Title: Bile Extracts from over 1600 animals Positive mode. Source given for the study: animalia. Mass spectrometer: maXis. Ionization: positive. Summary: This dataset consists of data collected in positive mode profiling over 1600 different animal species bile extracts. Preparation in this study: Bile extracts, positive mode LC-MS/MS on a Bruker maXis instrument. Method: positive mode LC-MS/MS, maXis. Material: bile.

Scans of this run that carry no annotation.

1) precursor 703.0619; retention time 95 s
strong (>30%): 241.001 259.012 371.004 389.017
medium (5-30%): 222.955 222.994 372.009 390.002 644.030
weak (<5%): 160.989 197.012 204.973 205.978 215.005 215.029 223.989 242.011 242.942 260.010 264.020 353.999 358.859 370.913 371.283 394.034 444.975 601.979 602.014

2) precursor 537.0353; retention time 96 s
strong (>30%): 241.003 259.011
medium (5-30%): 161.000 197.002 204.985 215.024 222.992 242.004 264.017 371.010
weak (<5%): 149.028 179.001 222.935 223.997 243.000 258.967 338.115 389.018

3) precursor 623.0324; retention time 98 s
strong (>30%): 477.987 540.006 558.018 623.033
medium (5-30%): 289.942 329.959 331.954 351.961 353.955 393.970 413.977 415.972 455.989 457.986 475.994 541.009
weak (<5%): 245.937 269.937 287.945 290.928 291.937 311.948 352.945 373.962 391.978 395.969 416.955 478.985

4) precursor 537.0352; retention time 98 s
strong (>30%): 241.003 259.011
medium (5-30%): 204.980 210.995 215.022 216.034 222.993 242.000 260.018 264.010 274.069 371.005 389.018 444.962
weak (<5%): 209.121 297.009 365.100 371.150

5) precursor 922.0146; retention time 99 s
strong (>30%): 922.009
medium (5-30%): 189.011 272.965 273.963 420.981
weak (<5%): 292.951 461.952 478.944 624.960 680.877

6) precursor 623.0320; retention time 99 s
strong (>30%): 477.990 540.006 558.017 623.031
medium (5-30%): 269.936 289.943 290.929 329.960 331.954 351.960 353.956 393.970 413.978 415.972 455.987 457.982 475.995 478.983 541.005
weak (<5%): 125.992 204.975 287.949 311.950 354.942 373.962 391.978 395.966 559.026

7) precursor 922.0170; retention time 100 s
strong (>30%): 922.015
medium (5-30%): 189.017 299.991 420.983 432.941
weak (<5%): 315.978 677.945 677.984 716.813

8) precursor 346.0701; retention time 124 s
strong (>30%): 174.055
medium (5-30%): 130.033 147.048 168.038 175.055 228.088 233.037 327.031 327.066 342.353
weak (<5%): 133.037

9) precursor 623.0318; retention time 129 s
strong (>30%): 477.991 540.006 558.016 623.033
medium (5-30%): 287.950 289.942 331.953 351.960 353.954 393.969 413.976 415.973 455.990 457.980 475.993 478.986 541.010
weak (<5%): 125.993 269.936 290.927 291.940 311.943 329.955 349.962 352.947 395.965 416.958 559.021

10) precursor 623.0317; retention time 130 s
strong (>30%): 477.989 540.006 558.017 623.033
medium (5-30%): 269.936 289.944 291.941 331.956 351.961 353.955 373.966 393.970 413.976 415.971 455.986 457.980 475.994 541.011 559.019
weak (<5%): 125.993 204.974 245.939 290.928 309.949 329.956 333.949 395.964 478.992

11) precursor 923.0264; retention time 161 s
strong (>30%): 301.069
medium (5-30%): 302.075 303.069 644.019
weak (<5%): 269.138

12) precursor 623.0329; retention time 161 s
strong (>30%): 477.988 540.007 558.017 623.033
medium (5-30%): 289.946 331.954 351.961 353.954 373.964 393.970 413.972 415.972 455.987 457.982 475.994 478.983 541.010
weak (<5%): 125.992 245.937 287.948 290.928 291.937 309.953 311.949 329.957 333.950 349.961 559.020

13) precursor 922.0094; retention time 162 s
strong (>30%): 301.072 922.020
medium (5-30%): 302.078
weak (<5%): 300.150

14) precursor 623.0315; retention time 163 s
strong (>30%): 477.989 540.006 558.016 623.031
medium (5-30%): 287.947 289.945 331.954 351.960 373.964 393.970 413.976 415.974 455.988 457.983 475.995 541.007
weak (<5%): 245.940 269.937 290.925 291.941 292.923 311.946 329.957 352.943 353.953 395.966 478.983 559.025

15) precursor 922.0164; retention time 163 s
strong (>30%): 301.072 922.011
medium (5-30%): 302.067 303.069 571.203 789.984

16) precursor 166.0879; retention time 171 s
strong (>30%): 138.055
medium (5-30%): 95.053 95.071 110.058 120.048 121.028 122.039 139.061
weak (<5%): 138.000

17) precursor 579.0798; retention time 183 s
strong (>30%): 229.039 255.017
medium (5-30%): 211.027 218.998 237.007 256.021 273.027 385.023 417.052
weak (<5%): 175.007 193.015 212.035 220.005 225.011 228.983 230.038 247.053 252.018 252.053 257.024 272.972 274.005 274.034 278.031 367.008 399.032 418.022 418.076

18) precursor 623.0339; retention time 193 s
strong (>30%): 477.990 540.005 558.018 623.033
medium (5-30%): 269.937 287.947 289.943 331.957 333.952 351.962 393.968 413.978 415.974 455.986 457.983 475.992 541.004
weak (<5%): 125.992 274.932 290.926 291.938 352.947 353.958 373.961 391.976 395.968 478.982 559.023

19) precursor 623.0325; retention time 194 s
strong (>30%): 477.988 540.006 558.017 623.033
medium (5-30%): 269.939 289.943 291.940 331.952 351.959 353.956 393.970 413.974 415.975 455.987 457.984 475.996 478.992 541.008
weak (<5%): 287.946 290.928 311.948 329.962 333.948 352.947 373.965 395.968 416.956 559.024

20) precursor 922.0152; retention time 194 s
strong (>30%): 922.012
medium (5-30%): 570.975
weak (<5%): 302.190 309.174 331.092 778.011

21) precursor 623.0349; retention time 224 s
strong (>30%): 477.988 540.004 558.017 623.032
medium (5-30%): 289.945 331.953 333.951 351.962 373.961 393.969 413.977 415.971 455.986 457.984 475.995 478.986 541.002
weak (<5%): 269.938 287.950 290.925 291.938 309.952 329.956 353.956 371.962 395.969 411.979 559.018

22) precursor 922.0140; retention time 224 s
strong (>30%): 922.012
medium (5-30%): 104.110 177.061 361.160 620.098 693.149 751.192 768.052
weak (<5%): 242.152 713.258 835.281

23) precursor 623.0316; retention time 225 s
strong (>30%): 477.990 540.008 558.019 623.031
medium (5-30%): 125.994 287.949 289.943 290.928 331.955 351.959 353.954 393.969 413.977 415.972 455.990 457.983 475.994 541.007
weak (<5%): 245.938 269.935 311.951 352.945 373.964 391.978 395.969 411.983 478.986 559.019

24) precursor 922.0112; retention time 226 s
strong (>30%): 922.012
medium (5-30%): 301.117 621.930 789.993
weak (<5%): 193.129 265.106 577.164 680.075 791.020

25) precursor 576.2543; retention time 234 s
strong (>30%): 574.252 576.257
medium (5-30%): 574.189
weak (<5%): 137.046 152.956 184.068 253.136 303.191 353.245 522.259 523.226 554.226

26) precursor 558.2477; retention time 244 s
strong (>30%): 558.248
weak (<5%): 133.053 137.103 150.002 184.078 190.163 245.027 322.080 327.082 335.216 385.172 408.192 505.231 522.241 540.254 541.224 554.252 556.224

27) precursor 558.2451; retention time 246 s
strong (>30%): 558.248
medium (5-30%): 147.999 154.023 256.037 484.249
weak (<5%): 175.149 192.032 329.124 361.104 364.031 380.114 394.240 421.225 522.217

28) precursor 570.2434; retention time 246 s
strong (>30%): 148.003 184.078 353.240 518.212 536.219 552.234 554.240 568.242 570.240
medium (5-30%): 159.118 164.135 180.027 309.164 310.130 335.243 389.187 394.243 467.803 484.239 502.172 516.219 517.196 532.206 534.219 535.329

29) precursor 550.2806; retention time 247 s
strong (>30%): 148.004 393.242
medium (5-30%): 149.004 184.079 335.238 360.226 375.232 394.250 395.245 482.210 482.239 500.237 518.256 519.251
weak (<5%): 147.947 197.132 199.148 248.940 253.199 260.897 283.137 293.198 317.219 318.192 354.254 357.219 394.205 483.218

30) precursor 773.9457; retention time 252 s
strong (>30%): 462.266 480.276 481.280 498.286
medium (5-30%): 337.251 338.255 463.270 464.266 482.279 499.291 516.297
weak (<5%): 126.024 159.118 208.064 209.133 227.143 319.240 320.244 339.257 352.158 355.264 366.171 368.186 465.270 483.281 500.286 517.302 518.299

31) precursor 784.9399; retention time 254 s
strong (>30%): 462.267 480.276 538.280 539.284
medium (5-30%): 337.251 338.257 463.270 464.272 481.280 482.269 498.284 499.287 516.298 520.271 521.277 540.282
weak (<5%): 126.022 208.064 227.146 319.239 352.154 413.268 483.275 484.251 500.286 502.261 517.302 522.264

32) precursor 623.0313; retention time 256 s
strong (>30%): 477.989 540.006 558.017 623.031
medium (5-30%): 287.948 289.943 291.940 331.954 351.961 353.957 393.971 395.968 413.975 415.972 455.986 457.985 475.995 541.010
weak (<5%): 125.993 204.974 269.940 290.929 311.947 329.957 333.952 373.960 478.983 559.024

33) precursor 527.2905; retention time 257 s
strong (>30%): 148.006 337.252 413.263 462.264 463.270 484.245 520.271
medium (5-30%): 126.024 159.115 199.148 208.064 209.131 211.149 213.161 227.143 319.244 338.251 352.157 395.255 414.263 464.267 480.279 481.280 485.256 502.258 503.266 521.272 522.269

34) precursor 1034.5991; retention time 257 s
strong (>30%): 462.266 480.276 481.280 498.287
medium (5-30%): 337.252 463.270 464.267 482.278 499.289 516.298 1031.595
weak (<5%): 126.023 227.145 319.243 338.255 352.157 366.173 465.270 483.278 500.287 517.301 518.294 1013.582 1032.599 1034.590

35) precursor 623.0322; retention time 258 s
strong (>30%): 477.990 540.006 558.017 623.032
medium (5-30%): 289.944 331.954 351.959 353.955 393.970 413.977 415.973 455.986 457.984 475.992 541.011
weak (<5%): 125.993 204.975 269.937 287.947 290.927 291.940 309.951 329.959 333.947 373.962 395.965 478.981 559.021

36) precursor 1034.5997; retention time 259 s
strong (>30%): 462.265 480.276 481.279 498.287
medium (5-30%): 337.251 338.255 463.269 464.266 482.279 499.289 516.297 1031.593
weak (<5%): 126.023 227.144 319.241 352.156 366.170 465.269 483.278 500.289 517.300 518.298 1032.603

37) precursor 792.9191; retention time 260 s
strong (>30%): 337.252 462.266 463.271 480.277 538.283 560.264
medium (5-30%): 126.024 319.230 338.261 352.159 464.265 481.280 482.276 498.290 500.207 501.201 516.294 518.220 520.270 538.197 539.277 561.263
weak (<5%): 159.116 395.243 462.137 484.250 499.301 521.257

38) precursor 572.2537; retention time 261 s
strong (>30%): 572.256
medium (5-30%): 184.079 209.121 337.240 462.262 480.277 516.175 554.244 555.251
weak (<5%): 164.025 177.134 205.984 227.137 247.134 248.083 347.275 372.231 491.016 536.246 543.387 554.166 554.194

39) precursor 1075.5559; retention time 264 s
strong (>30%): 560.263
medium (5-30%): 462.272 480.281 520.268 538.283 539.283 561.261 562.273 1075.550
weak (<5%): 161.136 337.248 462.226 463.264 480.174 481.278 516.285 518.239 538.190 539.182 540.297 559.232 560.123 561.140 563.277 822.906 1053.584 1054.576 1058.553

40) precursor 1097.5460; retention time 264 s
strong (>30%): 560.262 1097.538
medium (5-30%): 337.257 410.317 462.042 500.269 507.261 520.294 538.269 560.182 561.261 562.285 588.249 855.656 1075.562 1076.576 1077.526 1078.556 1091.498 1092.538 1093.482 1093.551 1094.507 1095.537 1095.568

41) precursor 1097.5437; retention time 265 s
strong (>30%): 560.266 1097.529
medium (5-30%): 317.232 375.201 460.271 481.255 538.299 542.250 560.116 561.193 561.271 562.278 572.245 582.202 630.217 1075.512 1078.556 1091.417 1091.546 1092.543 1093.546 1094.507 1095.516

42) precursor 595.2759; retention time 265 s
strong (>30%): 572.256
medium (5-30%): 554.247 573.261 574.255
weak (<5%): 148.004 184.077 229.800 313.137 353.205 373.246 484.266 518.228 520.262 534.190 536.200 543.300 555.241 556.272 560.235 560.279 570.230 572.108 572.133 574.188 575.258 576.246 593.293 595.273

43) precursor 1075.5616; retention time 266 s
strong (>30%): 560.259 1075.550
medium (5-30%): 474.253 476.276 480.278 481.281 482.284 498.298 518.241 520.271 521.291 522.278 538.217 538.284 539.224 539.284 540.268 540.292 561.276 562.274 1054.549 1057.554 1073.492
weak (<5%): 572.264 1056.519 1071.542

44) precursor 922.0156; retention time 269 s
strong (>30%): 922.012
medium (5-30%): 120.080 209.089 300.158 301.135 303.111 322.924 401.035 480.283 560.269 561.272 562.273 572.251 593.269 671.122 781.273 789.949

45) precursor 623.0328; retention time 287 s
strong (>30%): 477.989 540.008 558.018 623.031
medium (5-30%): 287.948 289.941 331.954 351.959 393.972 413.979 415.973 455.988 457.984 475.994 541.006
weak (<5%): 125.993 204.976 269.941 290.927 291.943 292.930 309.953 353.956 371.966 395.965 478.985 556.259 559.017

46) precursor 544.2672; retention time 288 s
strong (>30%): 544.266
weak (<5%): 120.960 126.097 130.057 143.081 175.149 183.114 185.066 204.150 211.142 224.819 225.165 234.082 242.956 242.999 261.147 443.308 461.325 462.309 508.243 520.249 526.258 536.227 542.259

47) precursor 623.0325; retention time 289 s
strong (>30%): 477.990 540.007 558.016 623.032
medium (5-30%): 287.949 289.943 331.954 351.960 353.959 373.963 393.970 413.976 415.974 455.987 457.983 475.993 478.981 541.009
weak (<5%): 204.975 247.930 269.932 290.931 292.921 309.951 329.956 333.953 395.967 539.901

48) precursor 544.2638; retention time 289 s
strong (>30%): 544.269
medium (5-30%): 140.068
weak (<5%): 141.047 148.008 149.010 162.045 198.092 199.149 208.058 267.214 341.239 399.306 399.352 417.330 508.243 526.237 538.241

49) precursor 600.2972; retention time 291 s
strong (>30%): 600.292
weak (<5%): 100.119 238.088 245.077 349.152 377.205 404.134 424.272 544.238 557.276

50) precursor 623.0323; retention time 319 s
strong (>30%): 477.989 540.006 558.017 623.033
medium (5-30%): 125.991 287.946 289.943 291.935 331.951 333.950 351.958 353.954 393.972 413.977 415.975 455.985 457.984 475.991 478.987 541.008 559.013
weak (<5%): 204.976 269.937 290.931 311.950 373.959 411.987 476.988

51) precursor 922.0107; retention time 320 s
strong (>30%): 922.006
medium (5-30%): 153.061 184.062 243.215 265.190 409.349 689.257
